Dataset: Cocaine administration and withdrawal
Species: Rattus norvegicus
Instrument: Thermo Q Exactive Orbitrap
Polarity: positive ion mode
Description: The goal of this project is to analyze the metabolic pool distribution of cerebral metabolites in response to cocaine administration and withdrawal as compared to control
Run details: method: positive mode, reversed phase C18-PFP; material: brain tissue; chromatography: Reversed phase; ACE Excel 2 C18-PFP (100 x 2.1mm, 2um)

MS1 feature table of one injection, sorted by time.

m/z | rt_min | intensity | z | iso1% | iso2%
86.5 | 4.61 | 2.9e4 | - | - | -
817.4 | 4.61 | 2.5e4 | - | - | -
502.8 | 4.61 | 2.5e4 | - | - | -
339.4 | 4.62 | 3.8e4 | - | - | -
854.3 | 4.62 | 2.8e4 | - | - | -
640.0 | 4.62 | 2.6e4 | - | - | -
630.6 | 4.62 | 2.5e4 | - | - | -
622.0 | 4.62 | 2.3e4 | - | - | -
650.2 | 4.63 | 5.3e4 | - | - | -
317.3 | 4.63 | 5.0e4 | - | - | -
633.6 | 4.63 | 2.6e4 | - | - | -
529.2 | 4.63 | 2.5e4 | - | - | -
510.0 | 4.63 | 2.3e4 | - | - | -
224.2 | 4.64 | 4.3e4 | - | - | -
644.0 | 4.64 | 2.6e4 | - | - | -
641.4 | 4.64 | 2.4e4 | - | - | -
515.4 | 4.65 | 3.7e4 | - | - | -
648.2 | 4.65 | 2.2e4 | - | - | -
673.4 | 4.65 | 4.9e4 | 1 | 36 | -
524.7 | 4.65 | 3.5e4 | - | - | -
538.4 | 4.65 | 3.0e4 | - | - | -
541.0 | 4.65 | 2.7e4 | - | - | -
532.5 | 4.66 | 2.9e4 | - | - | -
542.1 | 4.66 | 2.7e4 | - | - | -
681.4 | 4.66 | 2.4e4 | - | - | -
541.6 | 4.67 | 3.3e4 | - | - | -
312.8 | 4.67 | 2.8e4 | - | - | -
970.9 | 4.68 | 6.5e4 | - | - | -
566.1 | 4.68 | 3.1e4 | - | - | -
695.4 | 4.68 | 3.0e4 | - | - | -
705.2 | 4.68 | 2.9e4 | 1 | 46 | -
552.4 | 4.68 | 2.6e4 | - | - | -
570.2 | 4.68 | 2.3e4 | - | - | -
694.1 | 4.68 | 2.3e4 | - | - | -
559.5 | 4.68 | 4.9e4 | - | - | -
576.8 | 4.68 | 4.0e4 | - | - | -
194.5 | 4.68 | 3.6e4 | - | - | -
697.9 | 4.68 | 2.2e4 | - | - | -
586.4 | 4.69 | 4.2e4 | - | - | -
577.5 | 4.69 | 3.9e4 | 1 | 48 | -
